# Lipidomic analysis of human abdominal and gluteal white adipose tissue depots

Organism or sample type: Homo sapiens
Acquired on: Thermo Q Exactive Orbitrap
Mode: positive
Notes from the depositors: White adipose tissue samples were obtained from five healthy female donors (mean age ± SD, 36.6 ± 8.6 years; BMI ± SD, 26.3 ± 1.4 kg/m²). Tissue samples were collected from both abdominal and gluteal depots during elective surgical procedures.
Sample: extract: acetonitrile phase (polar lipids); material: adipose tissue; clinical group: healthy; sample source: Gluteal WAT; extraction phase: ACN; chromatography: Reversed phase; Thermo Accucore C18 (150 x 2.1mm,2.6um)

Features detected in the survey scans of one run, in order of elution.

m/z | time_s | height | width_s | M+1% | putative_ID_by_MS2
316.2121 | 46 | 1.6e8 | 8 | - |
485.3594 | 46 | 7.6e7 | 8 | 30 | C26H49N2O6+
599.3911 | 46 | 4.3e7 | 8 | 34 |
300.1991 | 46 | 3.1e7 | 8 | 32 |
278.1860 | 46 | 2.5e7 | 8 | 35 |
441.3330 | 46 | 1.5e7 | 8 | 27 | C24H45N2O5+
302.1965 | 46 | 1.3e7 | 8 | - |
346.2227 | 46 | 1.2e7 | 8 | - | C17H32NO6+
427.2445 | 46 | 9.8e6 | 8 | - |
322.2120 | 46 | 5.0e6 | 8 | 32 |
529.3858 | 46 | 5.0e6 | 8 | 27 | C28H53N2O7+
585.3754 | 46 | 4.7e6 | 8 | 34 |
643.4174 | 46 | 3.4e6 | 8 | - |
265.6982 | 46 | 3.0e6 | 8 | - |
629.4022 | 46 | 1.9e6 | 8 | - |
372.2203 | 46 | 1.9e6 | 8 | - |
390.2489 | 46 | 1.8e6 | 8 | - |
288.2173 | 46 | 1.7e6 | 10 | - |
344.2282 | 46 | 1.6e6 | 10 | - |
272.2224 | 46 | 1.3e6 | 10 | - |
541.3493 | 46 | 1.3e6 | 8 | - |
388.2547 | 46 | 1.2e6 | 8 | - |
511.3561 | 46 | 1.2e6 | 8 | - |
305.7071 | 46 | 1.1e6 | 8 | - |
350.2072 | 46 | 1.1e6 | 8 | - |
258.2067 | 46 | 9.8e5 | 10 | - |
432.2814 | 46 | 8.5e5 | 8 | - |
476.3073 | 46 | 7.9e5 | 8 | - |
420.8856 | 46 | 7.8e5 | 10 | - |
264.6902 | 46 | 7.8e5 | 8 | - |
301.2253 | 46 | 7.4e5 | 8 | - |
352.8976 | 46 | 7.3e5 | 8 | - |
293.6929 | 46 | 6.4e5 | 8 | - |
330.2279 | 46 | 6.1e5 | 10 | - |
328.2122 | 46 | 5.9e5 | 10 | - |
257.1628 | 48 | 1.6e8 | 8 | 14 |
491.3367 | 48 | 7.4e7 | 8 | 30 |
272.1860 | 48 | 5.1e7 | 10 | - | C14H26NO4+
273.1368 | 48 | 3.4e7 | 8 | 16 |
555.3649 | 48 | 2.6e7 | 10 | - |
